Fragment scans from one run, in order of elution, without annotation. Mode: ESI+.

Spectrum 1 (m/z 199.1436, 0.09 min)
54.9932:11
57.9363:4
98.9627:64
98.9755:100
115.0510:22
116.9496:44
139.0914:12
140.0084:24
157.0937:45
157.9766:77
158.0136:19

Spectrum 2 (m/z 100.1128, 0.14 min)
53.0394:4
55.0549:100
83.0833:75

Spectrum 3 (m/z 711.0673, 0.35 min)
177.0355:10
283.0378:22
285.0349:33
287.0326:8
336.0395:49
338.0360:100
340.0329:34
389.0414:17
391.0371:47
393.0341:23
442.0420:18
444.0383:69
446.0349:49
495.0440:11
497.0393:65
499.0361:66
546.9314:7
550.0425:11
552.0383:16
603.0409:9
605.0403:25
658.0410:15

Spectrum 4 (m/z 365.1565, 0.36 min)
112.8953:7
114.8898:1
116.8871:1
118.8884:1
136.9392:1
138.9358:1
166.9498:2
168.9483:3
185.0437:3
200.9576:1
203.0515:2
252.8657:2
266.9135:1
282.8979:3
282.9188:1
283.0072:2
283.0320:4
307.0531:1
307.0642:1
365.1558:100

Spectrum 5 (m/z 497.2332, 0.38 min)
136.9401:100
218.9423:66
234.9168:46
300.9452:28
316.9197:100
332.8923:16
398.9249:30
414.8962:6
497.2318:56

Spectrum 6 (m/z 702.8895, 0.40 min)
112.8968:24
136.9387:21
218.9420:12
234.9169:14
276.9010:19
292.8745:35
294.8782:14
300.9510:11
310.8495:19
316.9223:20
358.8973:18
424.9355:17
440.9203:15
506.8153:23
522.9113:28
538.8797:34
538.8998:17
604.7657:27
604.8011:16
604.9263:15
605.0776:10
702.8862:100

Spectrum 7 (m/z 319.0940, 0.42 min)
94.9306:2
136.9405:17
138.9380:28
176.8740:1
218.9422:7
220.9034:1
220.9403:13
234.9186:1
236.9137:9
258.9698:1
274.9067:3
319.0949:100

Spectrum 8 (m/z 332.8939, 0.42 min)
136.9400:100
234.9175:76
332.8940:29

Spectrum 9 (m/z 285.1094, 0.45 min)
104.9936:1
120.9671:4
170.1008:1
198.0908:2
200.0923:1
202.9691:12
215.1118:1
225.1040:1
226.0891:2
227.0809:1
228.0947:4
241.0760:1
243.1115:6
256.1200:1
285.1110:100

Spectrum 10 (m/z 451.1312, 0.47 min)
112.8965:2
346.9291:5
352.9049:15
415.3055:2
434.1893:3
434.2069:6
451.1343:100

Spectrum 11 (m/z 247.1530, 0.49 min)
55.0203:22
57.0414:8
59.0508:4
59.0550:12
69.0756:6
73.0341:4
97.0686:15
113.0603:100
121.0027:22
129.0670:6
131.0724:17
133.0635:37
141.0687:3
186.9926:3
203.0079:14

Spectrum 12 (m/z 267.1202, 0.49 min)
69.0381:26
73.0299:4
91.0570:20
93.0727:29
98.9844:31
121.0669:100
129.0558:12
147.0669:35
249.1517:41
249.1768:16
249.1974:25
250.1508:33
267.1185:94

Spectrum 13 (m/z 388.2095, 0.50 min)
69.0366:3
77.0407:5
91.0539:2
93.0700:5
103.0546:4
105.0707:100
106.0741:49
119.0485:5
120.0503:2
121.0649:15
122.0704:10
129.0558:4
147.0643:3
268.1255:7
282.1053:5
370.1762:7

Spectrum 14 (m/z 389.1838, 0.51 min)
88.1139:2
89.1155:3
104.0578:3
105.0701:32
106.0767:21
107.0802:6
111.0410:2
119.0442:1
121.0612:3
122.0634:1
122.0719:3
129.0502:1
263.0176:5
306.1759:9
345.0201:1
389.1887:100

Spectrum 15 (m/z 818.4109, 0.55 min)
119.0862:11
135.0811:3
267.1234:2
281.1387:5
387.1814:26
404.2070:14
415.2126:100
432.2393:47
818.4115:23

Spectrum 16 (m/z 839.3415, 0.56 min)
425.1371:27
453.1685:100
839.3402:13

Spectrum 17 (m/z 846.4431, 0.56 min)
119.0861:14
135.0809:5
281.1390:10
295.1184:3
397.2018:3
415.2113:100
432.2384:49
846.4416:19

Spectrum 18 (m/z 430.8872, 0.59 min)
119.0894:11
133.0648:76
135.0815:10
147.0694:15
151.0706:8
279.1199:32
281.1352:15
285.1107:6
297.1320:100
328.1389:31
328.1537:16
400.1746:14
413.1756:28
413.1989:7
414.1922:17
415.2169:81

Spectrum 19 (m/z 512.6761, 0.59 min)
81.0681:16
89.0618:26
97.0749:13
98.0972:27
100.1142:16
133.0853:42
177.1123:11
184.0693:14
239.1426:11
277.0747:8
279.2286:9
281.1351:9
327.1970:100
379.1210:8
415.2107:27
441.3235:8
441.3457:11
453.1507:11
453.1707:17
477.3653:9
495.3525:9
495.3793:15

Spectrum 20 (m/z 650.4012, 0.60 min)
119.0865:4
135.0819:1
203.1391:2
219.1751:59
236.1796:2
299.1357:2
387.1805:3
415.2112:24
432.2273:2
432.2440:6
437.1794:5
453.1773:3
454.1581:8
650.4024:100

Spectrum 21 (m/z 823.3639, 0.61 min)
409.1617:24
437.1941:100
823.3682:23

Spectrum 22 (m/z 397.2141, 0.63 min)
69.0386:2
115.0554:4
119.0852:100
133.0657:6
133.0998:5
157.0995:3
171.1182:4
185.0997:2
199.1090:5
263.1273:4

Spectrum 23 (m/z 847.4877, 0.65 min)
119.0856:16
120.0888:5
135.0802:6
281.1382:10
282.1411:5
295.1169:3
397.2005:2
415.2106:100
416.2151:98
432.2377:44
433.2423:45

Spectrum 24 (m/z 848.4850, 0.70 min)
119.0854:17
120.0886:7
135.0800:4
281.1381:6
282.1415:5
283.1440:2
415.2116:70
416.2154:100
417.2182:67
432.2384:27
433.2419:41
434.2449:28

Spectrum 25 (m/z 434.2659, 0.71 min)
107.0863:3
108.0902:2
119.0864:36
120.0893:22
121.0931:6
135.0804:11
136.0840:10
137.0865:3
281.1372:2
282.1413:4
283.1438:6
399.2078:3
416.2124:3
417.2174:100

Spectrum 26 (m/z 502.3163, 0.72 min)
70.0663:4
88.0770:100
88.1136:70
119.0857:46
135.0807:10
281.1404:9
397.2067:2
415.2120:89
500.6955:2

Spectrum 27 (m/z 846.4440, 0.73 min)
119.0862:11
135.0809:4
281.1392:9
295.1183:2
397.2020:2
415.2115:100
432.2386:31
846.4420:12

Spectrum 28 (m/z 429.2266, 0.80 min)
83.0497:1
91.0529:1
98.9857:9
105.0717:2
117.0738:1
119.0866:20
133.0652:4
133.1027:20
135.0789:2
149.0941:1
208.9543:11
257.0604:3
295.1644:1
313.1230:17
318.9219:11
327.1473:2
327.1614:1
341.1574:1
369.1869:10
385.1565:1
400.1819:3
429.2231:100

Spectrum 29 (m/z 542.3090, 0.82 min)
83.0878:2
89.0651:3
100.1105:13
119.0891:8
184.0742:14
239.0525:5
281.1494:3
309.1677:3
327.2043:8
337.0240:4
413.0529:22
443.2086:13
443.2467:8
453.1222:2
453.1561:9
469.1168:63
469.1438:5
489.1306:25
525.1792:100
525.2465:7
525.4211:3

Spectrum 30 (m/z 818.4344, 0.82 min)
119.0860:10
133.0644:5
251.1268:16
252.1325:10
253.1342:4
281.1389:6
331.1305:10
368.1897:5
385.2060:8
386.2003:11
387.1925:100
402.2261:5
403.2201:10
404.2169:33
415.2145:51
416.2194:26
417.2201:12
432.2362:14
433.2399:10
437.1912:6
765.3464:6
818.4274:13

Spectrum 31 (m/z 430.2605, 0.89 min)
100.1117:4
105.0690:5
111.0416:4
111.0532:2
119.0854:4
133.0652:100
134.1053:3
135.0828:2
145.1046:2
151.0746:3
251.1281:71
263.1080:5
263.1255:20
279.1242:37
279.1478:3
313.1266:4
385.1979:12
395.1868:14
412.2696:7
413.1956:60
413.2383:3
430.2636:63

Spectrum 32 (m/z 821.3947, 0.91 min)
407.1833:100
437.1930:96
453.1656:6
645.0804:2
821.3860:39

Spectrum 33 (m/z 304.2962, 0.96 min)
58.0680:17
65.0487:3
91.0563:61
104.9968:8
113.0613:100
121.1005:3
135.0920:7
140.0377:4
159.0404:5
159.0774:4
175.0187:4
199.1604:9
212.2385:71
221.0874:5
231.0813:3
262.9696:5
262.9831:6
269.2158:5
272.0579:12
286.2087:4
287.1543:30
287.2034:5

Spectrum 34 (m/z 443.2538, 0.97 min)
59.0635:19
100.1129:3
101.1166:2
119.0877:6
120.0909:3
147.1204:2
257.0038:1
263.1274:4
264.1328:7
339.0135:4
382.9913:2
383.0120:2
398.1942:12
443.2579:100

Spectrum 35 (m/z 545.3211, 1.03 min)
59.0629:5
88.0761:4
88.1157:5
89.0778:5
98.9854:17
119.0795:5
120.0848:4
149.0219:13
194.0818:4
205.0914:8
211.1109:30
267.1718:41
278.9659:5
279.0926:100
279.1562:34
365.1480:4
425.0953:4
425.1128:4
426.1100:6
458.2488:4
485.1122:24
485.1713:7

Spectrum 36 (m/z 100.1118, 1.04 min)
53.0423:5
55.0580:100
83.0877:79
100.1143:72

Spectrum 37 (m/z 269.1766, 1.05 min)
80.9758:10
82.9809:8
98.9853:79
99.9909:3
100.9888:100
127.0878:2
155.0442:8
156.0525:5
157.0494:21
163.1463:2
211.1098:4
212.1097:12
213.1174:28

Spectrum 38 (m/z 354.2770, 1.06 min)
88.0763:6
88.1136:100
98.9854:9
155.0473:3
211.1091:5
267.1722:11
354.2774:36

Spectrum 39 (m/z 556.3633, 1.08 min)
100.1137:10
119.0861:8
161.1278:5
233.0932:9
234.0942:3
261.1064:3
261.1198:2
263.1296:4
289.1549:76
290.1588:79
371.2184:2
439.2503:6
456.2794:4
457.2603:12
496.1743:3
496.2041:4
521.4161:4
538.3532:2
554.5609:2
556.3568:100

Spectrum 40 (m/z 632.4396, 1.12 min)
98.9849:2
100.1136:25
155.0473:3
211.1095:5
267.1725:19
366.2774:100
632.4447:3

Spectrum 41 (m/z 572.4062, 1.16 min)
88.0775:2
184.0732:28
203.1409:3
219.1740:100
305.1299:5
306.1322:6
306.2425:87
555.4175:6

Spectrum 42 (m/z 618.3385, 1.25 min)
100.1138:4
104.1081:21
162.9464:5
236.9846:4
282.0413:3
296.0569:4
319.1954:31
439.1890:10
443.1855:13
455.1888:27
499.2155:15
502.2635:46
558.2878:100
559.1697:9

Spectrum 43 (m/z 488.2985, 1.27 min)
99.0473:5
100.1149:8
119.0845:46
133.0660:67
135.0797:18
151.0771:5
177.1155:5
177.1324:5
231.1012:55
249.1123:100
291.1648:11
295.1137:4
309.1685:11
337.1910:5
391.3490:10
408.3734:13
415.1927:5
415.2121:34
425.2322:28
453.3913:11
471.2584:14
471.2775:35

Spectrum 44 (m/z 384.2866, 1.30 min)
67.0539:12
88.0783:71
88.1143:100
100.1104:10
107.0847:15
133.0638:50
134.0739:22
175.9170:6
205.1222:27
250.1184:23
367.2692:27

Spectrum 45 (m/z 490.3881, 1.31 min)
59.0622:100
60.0679:20
83.0875:2
100.1101:34
223.0472:11
223.0620:11
310.1738:9
431.1807:80
455.3607:15
473.3760:21

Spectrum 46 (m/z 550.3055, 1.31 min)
119.0455:3
119.0866:37
161.0187:3
184.0712:8
262.0824:8
265.1101:8
399.1677:12
450.1906:5
477.2139:32
491.2735:21
533.2618:100
533.2957:13

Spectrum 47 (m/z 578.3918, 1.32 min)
104.1074:2
184.0738:12
502.3308:8
520.3414:100
561.2749:2
578.3931:12

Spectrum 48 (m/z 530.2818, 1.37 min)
83.0865:3
100.1138:39
103.0416:1
119.0875:1
157.0484:1
203.1831:1
389.2681:21
431.1772:13
471.2468:1
479.1795:1
483.2500:1
513.3149:1
518.3332:1
530.2834:100

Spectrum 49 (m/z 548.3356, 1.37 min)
59.0617:1
100.1137:1
166.0696:2
184.0740:52
186.0825:1
286.1072:1
369.3086:3
419.0576:1
475.1268:7
505.2311:8
531.1927:7
531.2565:2
548.3362:100

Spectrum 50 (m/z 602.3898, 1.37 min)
104.1052:6
184.0741:8
479.1833:5
483.2664:3
503.2360:4
520.3354:4
526.3057:2
526.3280:7
542.3270:7
544.3406:100
602.3865:13

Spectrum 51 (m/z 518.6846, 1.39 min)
88.0781:4
88.1140:6
100.1116:5
146.9816:24
313.2764:48
455.1895:3
455.2135:3
459.2480:100
487.7573:3
500.3862:3
516.6784:3

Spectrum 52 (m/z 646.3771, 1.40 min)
89.0607:1
100.1138:5
119.0869:4
133.0657:2
133.0883:1
279.1205:2
413.1962:5
416.2625:1
427.1699:1
460.2896:3
461.2887:3
502.3280:1
547.2700:11
586.2917:1
646.3739:100

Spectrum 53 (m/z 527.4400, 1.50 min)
59.0631:23
100.1160:6
101.1198:2
104.1056:7
105.1082:1
113.0985:4
184.0732:14
219.1806:4
341.1838:4
342.1805:4
386.2879:4
455.1860:3
467.1416:2
468.2786:1
469.1571:4
482.2523:2
495.3281:1
497.3343:3
502.3330:10
510.3150:5
519.3251:3
527.4407:100

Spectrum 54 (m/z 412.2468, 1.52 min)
55.0556:4
74.0990:2
83.0885:11
100.1110:100
265.0446:7
329.1493:8
395.3501:5
412.2473:79

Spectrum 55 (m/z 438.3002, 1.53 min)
55.0543:5
83.0883:9
100.1135:54
123.1205:2
189.1294:5
239.1528:1
339.1929:4
385.3256:2
421.3365:8
421.3572:2
438.3016:100

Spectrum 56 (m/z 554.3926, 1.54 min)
104.1085:3
184.0736:15
478.3271:8
496.3412:100
554.3958:11

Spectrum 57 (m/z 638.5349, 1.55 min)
100.1120:13
104.1124:1
184.0742:9
371.2240:2
415.3250:2
475.2214:5
478.2654:6
496.3375:6
496.3583:2
518.3007:1
518.3236:1
518.3376:1
534.2909:25
539.4366:4
567.4333:4
578.3272:2
578.3784:5
580.3595:5
585.4368:2
638.5314:100

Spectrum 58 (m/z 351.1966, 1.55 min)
84.0851:3
157.1009:8
173.1298:17
201.1283:100
209.1680:5
250.1186:21

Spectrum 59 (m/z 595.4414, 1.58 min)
104.1072:3
184.0727:14
478.3284:9
496.3398:100
535.2889:3

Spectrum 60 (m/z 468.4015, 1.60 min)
89.0603:13
133.0857:21
177.1122:11
195.1229:3
239.1498:3
283.1758:100
451.3639:29

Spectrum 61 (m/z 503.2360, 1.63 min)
59.0632:13
88.0748:2
105.0707:7
119.0478:3
119.0849:10
133.0648:4
161.0222:2
251.1003:3
297.0562:4
314.2762:3
321.0311:3
367.1920:3
397.1484:3
399.2565:3
406.3685:11
420.9647:2
423.3920:5
443.2842:13
444.2769:10
444.2939:3
485.3317:2
503.2421:100

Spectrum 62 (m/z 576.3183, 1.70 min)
100.1116:11
119.0862:2
165.0312:4
183.0418:10
229.0025:35
379.1088:10
417.1609:3
435.1698:100
477.2167:90
518.3164:2
520.3323:2
559.2980:8
576.3215:86

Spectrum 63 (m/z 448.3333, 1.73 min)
73.0275:8
89.0581:3
89.0658:4
100.1186:9
133.0841:3
133.0923:7
141.0094:14
177.1137:12
221.1428:9
340.2130:100
348.7285:25
365.2014:11
431.1733:12
431.1823:28
431.2516:12
439.8275:6
448.3374:79

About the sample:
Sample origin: Homo sapiens
Study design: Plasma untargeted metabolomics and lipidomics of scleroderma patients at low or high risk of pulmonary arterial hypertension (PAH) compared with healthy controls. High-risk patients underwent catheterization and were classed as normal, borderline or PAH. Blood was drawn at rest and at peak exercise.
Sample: clinical group: healthy control; method: reversed-phase LC-MS, positive mode, QTOF; material: plasma; treatment: rest
Dataset: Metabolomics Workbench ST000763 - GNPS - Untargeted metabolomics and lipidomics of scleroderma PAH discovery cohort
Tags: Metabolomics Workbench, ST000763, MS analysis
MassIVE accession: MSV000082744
